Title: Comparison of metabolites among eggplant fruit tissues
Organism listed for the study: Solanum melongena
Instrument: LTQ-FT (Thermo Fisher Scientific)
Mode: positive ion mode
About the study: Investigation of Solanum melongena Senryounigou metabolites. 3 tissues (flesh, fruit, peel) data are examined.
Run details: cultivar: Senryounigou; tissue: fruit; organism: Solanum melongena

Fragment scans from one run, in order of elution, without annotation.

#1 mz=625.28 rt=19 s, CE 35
    607.27, 100
    413.30, 57
    608.40, 33
    395.27, 16
    414.36, 13
    593.38, 11
    411.38, 8
    381.23, 7
    609.39, 6
    396.38, 5
    363.36, 4
    195.04, 4
    594.38, 4
    383.29, 3
    412.69, 3
    576.34, 3
    339.17, 2

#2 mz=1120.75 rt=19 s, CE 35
    1102.68, 100
    665.38, 50
    1044.46, 47
    1101.84, 35
    1084.60, 29
    666.42, 25
    893.38, 15
    1045.64, 11
    667.29, 9
    1043.31, 8
    860.35, 7
    892.41, 5
    648.31, 4
    632.44, 4
    340.03, 4
    599.67, 4
    537.06, 4
    647.32, 3
    1087.66, 3
    1089.80, 3
    1010.51, 2
    875.29, 2

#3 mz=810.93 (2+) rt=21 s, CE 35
    736.66, 100
    679.83, 33
    680.60, 32
    1164.60, 20
    737.60, 20
    722.67, 16
    788.10, 14
    1165.57, 14
    666.55, 11
    1065.46, 9
    1221.64, 8
    665.79, 8
    1222.63, 6
    793.37, 5
    727.76, 4
    994.43, 4
    789.03, 4
    1066.53, 4
    308.21, 4
    681.58, 4
    1166.64, 3
    995.53, 3

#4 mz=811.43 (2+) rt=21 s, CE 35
    736.66, 100
    680.12, 52
    737.58, 22
    1164.58, 20
    788.08, 18
    722.67, 15
    681.14, 11
    666.66, 10
    1165.58, 9
    1065.61, 9
    665.88, 8
    1221.58, 7
    727.77, 5
    1222.57, 5
    793.26, 5
    994.45, 5
    1166.62, 5
    723.63, 5
    794.10, 4
    1066.51, 4
    308.22, 3
    789.15, 3

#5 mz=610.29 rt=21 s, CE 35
    397.24, 100
    448.28, 97
    577.29, 23
    398.25, 23
    449.28, 21
    195.17, 15
    365.24, 13
    436.21, 13
    368.27, 10
    578.31, 9
    236.16, 7
    592.27, 4
    366.38, 4
    450.31, 4
    395.37, 3
    434.20, 3
    399.35, 3
    437.17, 3
    174.26, 2
    380.36, 2
    369.40, 2

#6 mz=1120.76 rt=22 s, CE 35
    1102.57, 100
    665.43, 57
    666.36, 42
    1044.66, 41
    1084.67, 28
    1101.76, 23
    893.49, 22
    1043.81, 20
    1103.38, 16
    892.54, 11
    648.39, 8
    607.30, 8
    897.21, 7
    1083.66, 6
    1085.68, 6
    647.42, 5
    1049.59, 5
    682.56, 4
    570.99, 4
    801.40, 3
    485.69, 3
    486.79, 3

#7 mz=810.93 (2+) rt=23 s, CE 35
    736.64, 100
    680.10, 54
    1164.58, 21
    666.15, 19
    722.61, 18
    737.58, 17
    1165.59, 15
    681.00, 14
    788.63, 11
    1065.53, 9
    787.83, 9
    1221.56, 9
    727.90, 8
    1222.57, 6
    793.44, 5
    667.06, 5
    1066.55, 5
    1166.72, 4
    994.52, 4
    308.22, 4
    794.43, 3
    671.26, 3

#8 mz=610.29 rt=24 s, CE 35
    397.26, 100
    448.27, 93
    398.31, 26
    449.30, 23
    577.33, 23
    195.20, 15
    365.27, 14
    436.14, 13
    368.23, 9
    236.24, 8
    578.30, 7
    366.32, 4
    592.27, 4
    450.34, 4
    395.32, 3
    437.33, 3
    434.38, 3
    369.31, 3
    399.36, 3
    591.39, 3
    174.05, 3
    224.12, 2

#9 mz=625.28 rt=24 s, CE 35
    607.28, 100
    413.32, 56
    608.32, 34
    395.19, 18
    593.31, 18
    414.43, 13
    381.33, 7
    396.39, 6
    363.50, 6
    411.24, 5
    609.57, 5
    594.18, 5
    448.26, 4
    195.15, 4
    382.28, 3
    294.43, 3
    292.41, 3
    575.67, 2

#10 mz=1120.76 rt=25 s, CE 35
    1102.50, 100
    1044.55, 47
    665.42, 37
    666.33, 36
    1084.62, 31
    1101.67, 22
    648.15, 12
    1045.39, 11
    892.51, 11
    893.47, 10
    1103.58, 10
    785.81, 9
    1086.95, 7
    747.66, 7
    1043.39, 6
    1094.96, 5
    1091.45, 4
    1093.97, 4
    1014.13, 4
    964.80, 4
    876.31, 4
    486.34, 4

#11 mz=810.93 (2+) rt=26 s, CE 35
    736.58, 100
    680.07, 58
    666.12, 17
    1164.60, 16
    722.68, 15
    788.07, 15
    737.60, 14
    1165.57, 10
    1221.61, 9
    681.05, 9
    1065.61, 8
    727.69, 7
    793.28, 5
    1222.53, 5
    994.44, 5
    789.07, 4
    1166.55, 4
    1066.50, 3
    723.61, 3
    794.04, 3
    538.34, 3
    308.33, 3

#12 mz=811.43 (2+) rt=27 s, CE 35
    736.62, 100
    680.56, 32
    679.88, 28
    1164.61, 19
    737.57, 19
    788.11, 17
    722.65, 12
    1165.59, 12
    666.60, 12
    1065.51, 8
    665.84, 7
    793.25, 6
    1221.60, 6
    1222.60, 5
    727.78, 4
    794.23, 4
    1066.51, 4
    994.48, 4
    789.28, 3
    1166.59, 3
    681.41, 3
    723.52, 3

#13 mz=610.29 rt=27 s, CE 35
    448.24, 100
    397.32, 87
    398.30, 24
    577.33, 23
    449.22, 18
    396.71, 15
    195.14, 13
    365.31, 12
    436.18, 11
    368.14, 11
    236.22, 8
    578.36, 5
    366.26, 4
    395.28, 4
    592.26, 3
    450.24, 3
    434.21, 3
    591.41, 3
    348.40, 3
    369.26, 2
    224.18, 2
    174.17, 2

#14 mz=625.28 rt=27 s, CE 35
    607.27, 100
    413.29, 61
    608.32, 41
    395.27, 18
    593.27, 15
    414.37, 12
    195.20, 8
    381.24, 7
    411.30, 6
    396.39, 5
    594.40, 5
    448.29, 4
    352.37, 3
    597.25, 3
    294.47, 3
    363.09, 2

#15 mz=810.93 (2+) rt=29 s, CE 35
    736.64, 100
    680.08, 61
    1164.57, 18
    788.15, 16
    681.08, 15
    666.11, 14
    737.49, 13
    1165.65, 13
    722.66, 11
    1065.50, 10
    1221.54, 9
    793.30, 7
    1222.71, 6
    727.69, 5
    666.99, 5
    1066.56, 5
    794.22, 5
    723.64, 5
    994.47, 4
    1223.65, 3
    738.25, 3
    308.26, 3

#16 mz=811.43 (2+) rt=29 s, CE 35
    736.62, 100
    679.85, 34
    680.59, 33
    737.59, 19
    1164.60, 18
    722.61, 14
    666.14, 13
    788.73, 11
    787.94, 10
    1165.53, 10
    1065.51, 8
    793.20, 8
    1221.60, 7
    1222.70, 6
    1066.52, 5
    794.12, 5
    1166.59, 5
    723.52, 4
    728.10, 4
    994.48, 3
    667.07, 3
    308.24, 3

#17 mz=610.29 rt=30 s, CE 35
    448.24, 100
    397.35, 95
    398.34, 28
    449.24, 25
    577.32, 24
    396.72, 20
    195.16, 19
    436.25, 16
    368.30, 14
    236.28, 10
    365.34, 9
    578.27, 7
    366.36, 5
    592.45, 4
    369.27, 4
    434.41, 4
    395.24, 4
    399.42, 3
    437.18, 3
    192.13, 3
    450.26, 3
    404.35, 3

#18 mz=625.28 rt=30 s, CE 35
    607.30, 100
    413.20, 70
    608.43, 35
    395.29, 23
    414.32, 17
    593.32, 16
    396.31, 11
    411.31, 9
    381.26, 6
    594.39, 5
    195.14, 4
    605.41, 3
    449.40, 3
    450.37, 3
    363.16, 3
    609.40, 2
    448.47, 2
    597.47, 2
    382.36, 2
    354.29, 2

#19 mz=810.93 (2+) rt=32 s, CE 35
    736.63, 100
    680.04, 50
    788.09, 23
    1164.50, 19
    722.73, 18
    680.98, 17
    1165.58, 16
    737.46, 14
    666.56, 11
    1065.58, 11
    793.37, 11
    665.90, 10
    1221.71, 8
    1222.70, 8
    994.51, 6
    727.70, 5
    789.17, 5
    738.15, 4
    1166.60, 4
    1066.56, 3
    308.35, 3
    723.67, 2

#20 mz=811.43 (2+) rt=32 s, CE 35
    737.09, 100
    736.33, 87
    680.57, 61
    679.90, 60
    722.67, 28
    1164.57, 25
    1165.57, 18
    666.57, 17
    788.13, 16
    1221.59, 14
    738.15, 13
    1065.55, 12
    727.71, 11
    665.88, 11
    1222.55, 9
    793.12, 9
    994.58, 8
    1066.57, 8
    794.04, 8
    681.52, 7
    1166.72, 6
    789.01, 5

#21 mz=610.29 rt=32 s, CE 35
    397.26, 100
    448.28, 98
    398.31, 25
    577.30, 23
    449.27, 21
    365.24, 14
    195.18, 13
    436.24, 12
    578.32, 10
    396.44, 8
    236.31, 7
    368.29, 7
    450.26, 5
    395.39, 4
    366.28, 4
    336.30, 4
    399.44, 4
    174.18, 3
    592.41, 3
    196.19, 3
    593.37, 3
    224.16, 3

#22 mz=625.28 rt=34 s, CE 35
    607.34, 100
    413.35, 56
    608.32, 40
    395.36, 15
    593.32, 13
    414.38, 11
    411.24, 8
    412.70, 8
    381.22, 7
    594.32, 5
    195.18, 5
    396.25, 5
    609.20, 4
    382.25, 4
    591.93, 3
    363.36, 3
    353.56, 2
    222.16, 2
    364.30, 2
    332.29, 2
    448.53, 2

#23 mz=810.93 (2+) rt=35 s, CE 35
    736.67, 100
    680.10, 57
    737.60, 22
    1164.58, 21
    666.11, 16
    722.75, 14
    1165.60, 11
    681.08, 10
    1065.48, 8
    788.57, 8
    1221.55, 8
    787.87, 7
    727.60, 6
    793.19, 6
    1066.54, 5
    794.15, 4
    728.49, 4
    1166.68, 4
    1222.62, 4
    994.50, 4
    723.63, 3
    667.01, 3

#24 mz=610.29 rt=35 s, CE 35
    448.25, 100
    397.29, 94
    577.29, 26
    449.23, 26
    398.28, 24
    365.21, 14
    436.24, 13
    195.09, 13
    368.31, 12
    236.19, 10
    578.42, 8
    396.38, 8
    366.37, 7
    450.36, 5
    592.38, 5
    174.25, 4
    196.07, 3
    399.34, 3
    224.34, 3
    593.58, 3
    413.54, 3
    395.36, 3

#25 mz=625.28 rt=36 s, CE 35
    607.32, 100
    413.27, 48
    608.38, 36
    395.33, 21
    414.37, 14
    593.37, 13
    381.36, 11
    411.44, 7
    594.35, 7
    195.21, 5
    396.44, 5
    363.34, 4
    609.39, 3
    412.65, 3
    196.31, 2
    382.40, 2

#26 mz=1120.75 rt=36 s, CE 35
    1102.46, 100
    666.38, 48
    1044.54, 27
    665.23, 25
    1084.73, 20
    893.41, 14
    1101.47, 8
    1103.54, 8
    1043.31, 7
    1088.63, 5
    971.36, 5
    892.56, 4
    894.25, 4
    1010.43, 4
    766.31, 4
    505.26, 3
    515.54, 3
    607.20, 3
    559.42, 3
    488.30, 3
    1087.38, 3
    863.76, 3

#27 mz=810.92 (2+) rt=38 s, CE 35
    736.59, 100
    680.10, 62
    737.57, 27
    1164.64, 21
    722.71, 20
    666.10, 18
    681.14, 13
    1165.58, 11
    1221.56, 10
    788.53, 9
    1065.46, 8
    787.91, 8
    793.19, 8
    1222.58, 5
    728.08, 5
    1166.56, 5
    994.47, 4
    723.55, 4
    308.30, 4
    1066.59, 4
    727.43, 3
    667.13, 3

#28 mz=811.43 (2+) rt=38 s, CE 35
    736.62, 100
    680.10, 53
    737.61, 20
    1164.59, 18
    788.09, 17
    722.61, 16
    666.13, 14
    1165.55, 13
    681.15, 10
    1221.61, 10
    1065.57, 8
    727.69, 6
    793.52, 5
    1222.67, 5
    1066.59, 5
    789.01, 4
    994.45, 4
    1166.67, 4
    792.90, 3
    666.97, 3
    995.42, 3
    308.31, 3

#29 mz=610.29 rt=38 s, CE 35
    448.23, 100
    397.30, 91
    577.31, 24
    398.41, 24
    449.30, 20
    195.12, 18
    365.21, 15
    368.28, 14
    436.19, 11
    396.58, 10
    236.15, 8
    578.33, 7
    366.30, 6
    395.39, 5
    450.45, 5
    399.44, 5
    434.32, 3
    579.27, 3
    348.32, 3
    174.19, 3
    437.24, 3
    224.19, 3

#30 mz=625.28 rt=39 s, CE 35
    607.42, 100
    413.24, 47
    608.37, 35
    395.26, 21
    593.35, 16
    414.34, 15
    381.25, 13
    396.38, 6
    411.40, 5
    594.41, 5
    363.23, 4
    382.28, 4
    450.27, 4
    195.15, 3
    322.24, 3
    609.40, 3
    412.17, 3
    353.36, 3
    354.38, 3
    566.24, 3
    448.31, 2
    264.55, 2

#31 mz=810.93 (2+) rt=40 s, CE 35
    736.66, 100
    680.14, 60
    737.60, 21
    666.11, 18
    1164.56, 18
    722.41, 13
    1165.54, 12
    787.83, 12
    681.11, 11
    1221.63, 10
    1065.52, 10
    723.16, 8
    727.79, 7
    788.46, 7
    793.23, 7
    1222.70, 7
    1066.60, 5
    667.13, 4
    1166.58, 4
    994.43, 4
    794.07, 3
    789.10, 3

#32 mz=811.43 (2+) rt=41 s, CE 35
    736.63, 100
    680.13, 55
    1164.62, 22
    737.62, 19
    666.20, 16
    681.15, 15
    788.61, 12
    1165.63, 10
    723.07, 9
    1065.58, 9
    793.24, 8
    722.40, 8
    787.85, 7
    1221.68, 7
    1222.62, 6
    727.73, 5
    1166.63, 5
    1066.62, 5
    308.24, 4
    794.12, 4
    728.60, 4
    994.47, 3

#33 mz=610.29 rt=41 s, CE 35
    397.27, 100
    448.28, 97
    398.29, 25
    577.27, 23
    449.28, 21
    195.22, 16
    365.25, 14
    436.19, 14
    368.28, 10
    236.16, 8
    396.42, 7
    578.33, 6
    366.29, 5
    593.40, 4
    395.29, 4
    450.35, 3
    224.23, 3
    437.33, 3
    413.36, 3
    174.17, 3
    579.41, 3
    434.26, 3

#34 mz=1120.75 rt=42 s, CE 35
    1102.50, 100
    666.42, 53
    665.42, 37
    1044.51, 33
    1084.70, 25
    1101.61, 16
    860.11, 15
    893.35, 13
    647.29, 12
    1043.38, 11
    892.46, 9
    964.84, 7
    570.97, 7
    894.37, 7
    667.45, 6
    1085.77, 5
    1103.51, 5
    638.31, 5
    1089.65, 4
    649.35, 3
    747.63, 3
    648.38, 3

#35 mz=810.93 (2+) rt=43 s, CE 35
    736.61, 100
    680.63, 34
    679.83, 33
    788.06, 19
    737.58, 18
    666.16, 17
    1164.51, 15
    722.70, 12
    1221.62, 9
    1165.54, 9
    1065.45, 7
    723.56, 6
    1222.64, 5
    727.71, 5
    1066.42, 5
    793.40, 5
    667.05, 5
    728.58, 4
    1166.61, 4
    308.45, 3
    792.71, 3
    794.35, 3

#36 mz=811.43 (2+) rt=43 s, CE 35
    736.69, 100
    680.10, 57
    737.60, 26
    1164.57, 17
    681.17, 16
    787.89, 15
    666.15, 15
    1165.63, 13
    723.09, 12
    1065.51, 10
    788.64, 10
    722.46, 9
    727.67, 8
    793.19, 7
    1221.55, 7
    1066.47, 7
    1166.62, 5
    793.99, 5
    666.90, 5
    1222.58, 4
    308.28, 4
    994.50, 4

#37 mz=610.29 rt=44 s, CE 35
    448.23, 100
    397.24, 95
    577.29, 24
    398.28, 23
    449.18, 23
    195.15, 18
    436.25, 17
    365.21, 15
    368.21, 13
    236.12, 9
    578.29, 8
    395.27, 5
    366.28, 4
    399.39, 4
    450.20, 4
    592.36, 3
    348.38, 3
    434.31, 3
    404.25, 3
    437.26, 3
    560.45, 2
    591.19, 2

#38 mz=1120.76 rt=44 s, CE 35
    1102.54, 100
    666.27, 60
    1044.61, 35
    665.28, 33
    1084.66, 30
    893.25, 27
    1101.39, 17
    570.50, 14
    667.48, 11
    1043.65, 9
    860.44, 8
    892.26, 7
    835.56, 6
    1103.60, 6
    894.11, 6
    1045.51, 5
    648.15, 5
    1072.28, 4
    375.99, 4
    1085.88, 4
    778.97, 4
    877.04, 4

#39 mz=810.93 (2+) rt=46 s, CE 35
    736.63, 100
    679.82, 39
    680.53, 34
    737.58, 22
    1164.56, 19
    788.18, 16
    722.63, 16
    1165.55, 12
    665.81, 11
    666.43, 9
    1221.58, 8
    1065.48, 8
    1222.62, 6
    789.05, 6
    793.15, 6
    794.06, 6
    994.49, 5
    1166.65, 5
    727.77, 5
    681.53, 4
    667.04, 4
    1066.52, 4

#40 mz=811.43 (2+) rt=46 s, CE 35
    736.66, 100
    680.57, 37
    679.91, 37
    1164.58, 20
    737.60, 18
    788.05, 17
    722.65, 15
    666.57, 11
    665.86, 10
    1165.59, 10
    1065.53, 9
    1221.50, 7
    1222.61, 6
    788.97, 6
    793.32, 5
    727.79, 5
    994.57, 4
    723.45, 4
    681.53, 4
    793.94, 3
    308.30, 3
    1223.60, 3

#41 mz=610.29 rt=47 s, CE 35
    448.29, 100
    397.31, 99
    449.26, 23
    577.28, 23
    398.26, 22
    195.07, 15
    365.29, 14
    436.13, 13
    578.32, 11
    368.32, 8
    396.41, 8
    236.28, 7
    366.28, 6
    399.37, 4
    592.32, 4
    395.33, 4
    369.29, 3
    174.14, 3
    348.37, 3
    224.15, 3
    434.26, 3
    450.13, 3

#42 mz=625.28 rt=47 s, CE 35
    607.31, 100
    413.24, 46
    608.41, 36
    395.30, 15
    593.39, 13
    414.32, 10
    396.25, 7
    381.23, 7
    195.14, 7
    411.44, 5
    448.30, 4
    594.38, 4
    412.53, 4
    363.48, 3
    336.39, 2
    322.31, 2

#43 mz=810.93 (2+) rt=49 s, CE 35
    736.63, 100
    680.50, 39
    679.81, 33
    1164.58, 19
    722.59, 16
    737.54, 15
    788.47, 14
    665.98, 12
    1165.64, 11
    787.86, 11
    1065.51, 10
    793.16, 10
    1221.66, 8
    727.92, 7
    666.67, 6
    1222.55, 5
    681.45, 5
    994.48, 4
    1066.53, 4
    308.37, 4
    794.15, 4
    1166.67, 4

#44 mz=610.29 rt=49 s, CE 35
    397.32, 100
    448.28, 97
    577.30, 27
    398.32, 25
    449.32, 23
    195.14, 16
    436.22, 14
    368.21, 12
    365.23, 12
    578.29, 8
    236.19, 8
    396.43, 6
    366.27, 4
    592.33, 4
    450.39, 4
    437.27, 4
    399.25, 4
    434.33, 3
    579.47, 3
    395.32, 3
    348.21, 3
    380.23, 3

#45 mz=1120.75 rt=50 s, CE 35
    1102.53, 100
    666.29, 71
    1044.47, 47
    665.37, 30
    1084.66, 18
    1101.46, 13
    893.53, 11
    892.30, 7
    1103.57, 6
    514.18, 5
    860.39, 5
    964.67, 5
    571.09, 4
    907.72, 4
    1045.37, 4
    1097.81, 4
    667.40, 4
    1100.78, 4
    566.21, 3
    1062.87, 3
    1085.81, 3
    485.33, 3

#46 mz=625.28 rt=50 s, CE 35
    607.28, 100
    413.17, 48
    608.39, 30
    395.34, 18
    414.26, 15
    593.28, 13
    448.39, 7
    381.31, 7
    396.45, 6
    594.35, 6
    450.27, 5
    195.09, 4
    411.38, 4
    591.24, 3
    363.27, 3
    364.51, 2

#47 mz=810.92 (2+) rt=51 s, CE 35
    736.63, 100
    680.14, 55
    666.11, 20
    1164.60, 19
    722.65, 16
    737.47, 14
    681.11, 13
    1165.63, 11
    787.97, 10
    788.62, 8
    1065.58, 7
    738.25, 7
    1222.65, 6
    793.26, 6
    1221.60, 6
    727.68, 4
    308.21, 4
    1166.67, 4
    728.41, 4
    1066.52, 4
    794.17, 3
    994.56, 3

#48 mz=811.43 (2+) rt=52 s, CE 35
    737.07, 100
    736.36, 95
    679.90, 62
    680.59, 45
    1164.61, 34
    788.16, 29
    666.09, 28
    1165.62, 19
    722.37, 15
    737.94, 14
    1221.61, 14
    1065.56, 12
    793.22, 10
    1222.60, 10
    1066.57, 10
    722.98, 9
    723.69, 8
    727.67, 8
    1166.68, 7
    681.79, 6
    794.20, 6
    994.45, 6

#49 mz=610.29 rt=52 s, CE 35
    397.22, 100
    448.26, 99
    577.32, 25
    398.26, 24
    449.30, 22
    195.07, 15
    436.18, 14
    365.25, 13
    368.18, 11
    236.28, 10
    578.38, 8
    366.28, 5
    437.29, 4
    369.18, 3
    224.18, 3
    592.29, 3
    399.33, 3
    450.41, 3
    174.10, 3
    395.38, 3
    434.30, 3
    380.30, 2

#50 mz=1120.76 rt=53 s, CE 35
    1102.54, 100
    1044.43, 68
    666.39, 40
    665.29, 30
    1084.69, 27
    1101.80, 17
    893.29, 13
    648.37, 11
    860.58, 10
    667.50, 10
    1045.33, 7
    894.37, 7
    1103.21, 7
    647.46, 6
    1010.53, 5
    570.44, 5
    784.45, 5
    1103.93, 4
    1088.22, 4
    1083.70, 4
    1093.59, 3
    782.61, 3

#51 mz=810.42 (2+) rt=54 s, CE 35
    736.62, 100
    679.84, 41
    680.55, 32
    737.53, 24
    666.13, 22
    788.15, 18
    1164.56, 17
    1165.60, 17
    1221.70, 13
    722.61, 11
    793.20, 9
    1065.53, 8
    1166.64, 6
    681.54, 6
    1222.72, 6
    994.60, 5
    1066.55, 4
    727.44, 3
    728.26, 3
    995.52, 3
    794.04, 3
    789.06, 3

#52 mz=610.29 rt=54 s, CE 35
    397.31, 100
    448.26, 97
    398.33, 24
    577.36, 24
    449.31, 22
    195.07, 14
    368.28, 13
    365.22, 13
    436.22, 12
    578.35, 8
    236.23, 7
    396.41, 6
    592.38, 4
    395.31, 4
    450.34, 4
    366.20, 4
    437.26, 3
    399.37, 3
    434.34, 3
    174.17, 3
    192.16, 3
    369.31, 3

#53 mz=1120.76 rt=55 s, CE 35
    1102.46, 100
    666.48, 35
    1044.38, 27
    665.34, 22
    1101.48, 15
    893.49, 13
    892.44, 10
    1084.80, 9
    1103.64, 7
    667.42, 6
    648.25, 6
    880.35, 4
    504.38, 3
    833.57, 3
    1045.25, 3
    647.30, 3
    1083.82, 3
    486.61, 2
    907.35, 2
    1085.80, 2
    971.91, 2
    994.63, 2

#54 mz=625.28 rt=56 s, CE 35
    607.34, 100
    413.19, 44
    608.38, 34
    593.27, 10
    395.15, 10
    414.33, 9
    381.30, 9
    594.34, 7
    411.34, 5
    195.17, 5
    396.21, 4
    609.30, 4
    450.48, 3
    591.29, 3
    363.38, 3
    448.30, 2
    262.17, 2

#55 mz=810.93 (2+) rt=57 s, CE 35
    736.65, 100
    680.12, 55
    737.62, 19
    1164.58, 18
    666.13, 17
    722.67, 16
    1165.64, 13
    681.14, 10
    788.63, 10
    787.91, 8
    793.63, 7
    1065.56, 7
    1221.73, 7
    1222.61, 6
    727.76, 6
    1066.58, 5
    994.43, 5
    723.50, 4
    1166.66, 4
    1223.60, 3
    995.50, 3
    308.35, 2

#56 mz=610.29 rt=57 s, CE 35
    397.20, 100
    448.28, 95
    577.27, 24
    398.29, 23
    449.29, 20
    195.15, 15
    365.30, 14
    368.24, 12
    436.31, 12
    578.33, 10
    236.11, 7
    366.31, 4
    450.31, 4
    592.35, 4
    434.19, 3
    395.30, 3
    369.13, 3
    367.57, 2
    174.22, 2
    435.69, 2
    437.31, 2
    224.21, 2

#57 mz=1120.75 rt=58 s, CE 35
    1102.51, 100
    666.31, 48
    1044.57, 38
    665.37, 29
    893.54, 20
    1084.62, 19
    1101.37, 11
    647.74, 11
    1043.45, 10
    1103.56, 9
    598.37, 9
    648.80, 7
    990.04, 7
    571.00, 5
    1089.76, 5
    1083.27, 4
    1085.84, 4
    492.07, 4
    485.08, 4
    892.31, 4
    1095.01, 3
    875.53, 3

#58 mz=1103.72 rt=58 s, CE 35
    665.34, 100
    666.37, 35
    1043.48, 28
    1083.48, 26
    647.32, 22
    1044.40, 20
    1084.68, 17
    607.50, 15
    486.25, 12
    667.40, 12
    485.34, 12
    1045.72, 8
    745.50, 7
    892.56, 6
    648.38, 6
    834.27, 6
    536.36, 6
    339.14, 5
    893.54, 5
    504.36, 5
    874.43, 5
    632.21, 4

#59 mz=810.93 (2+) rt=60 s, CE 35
    680.06, 100
    736.34, 97
    736.95, 60
    722.58, 33
    1164.60, 33
    737.56, 29
    666.10, 27
    788.17, 19
    1065.57, 18
    1165.65, 17
    1221.59, 17
    681.07, 14
    994.65, 11
    727.95, 11
    793.66, 10
    1066.57, 9
    789.03, 8
    308.21, 6
    1222.67, 6
    792.79, 6
    723.50, 5
    667.16, 5

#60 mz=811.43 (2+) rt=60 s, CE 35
    737.18, 100
    736.38, 94
    680.06, 91
    1164.59, 30
    681.03, 30
    788.08, 25
    722.65, 23
    666.05, 20
    1165.66, 14
    1221.66, 13
    793.34, 13
    1065.53, 12
    1222.67, 11
    727.70, 10
    1066.60, 9
    994.47, 9
    1166.61, 7
    666.86, 6
    789.00, 6
    794.24, 6
    728.63, 5
    723.51, 4

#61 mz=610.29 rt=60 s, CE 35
    448.24, 100
    397.30, 86
    398.38, 24
    577.32, 22
    449.34, 19
    195.17, 18
    436.21, 17
    365.31, 13
    368.36, 10
    578.38, 9
    396.62, 8
    236.29, 6
    366.35, 6
    399.37, 4
    395.31, 4
    174.27, 4
    450.42, 3
    224.25, 3
    591.30, 3
    369.39, 3
    592.43, 3
    593.36, 2

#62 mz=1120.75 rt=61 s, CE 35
    1102.48, 100
    1084.70, 29
    665.35, 24
    666.36, 23
    1044.53, 22
    1101.39, 12
    893.51, 11
    1103.69, 10
    971.36, 7
    607.03, 7
    911.28, 7
    1086.30, 6
    835.22, 5
    1094.96, 5
    892.43, 5
    970.32, 5
    1094.18, 5
    487.37, 4
    878.15, 4
    1049.84, 4
    1010.56, 4
    607.90, 3

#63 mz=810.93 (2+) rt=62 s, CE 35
    736.64, 100
    680.12, 63
    737.64, 21
    666.10, 21
    1164.53, 19
    722.65, 17
    681.18, 13
    788.67, 11
    1165.64, 11
    1221.56, 9
    1065.52, 9
    793.14, 7
    1066.51, 6
    1222.65, 6
    787.88, 5
    994.41, 5
    727.73, 5
    667.10, 4
    1166.67, 4
    538.45, 3
    723.46, 3
    793.88, 3
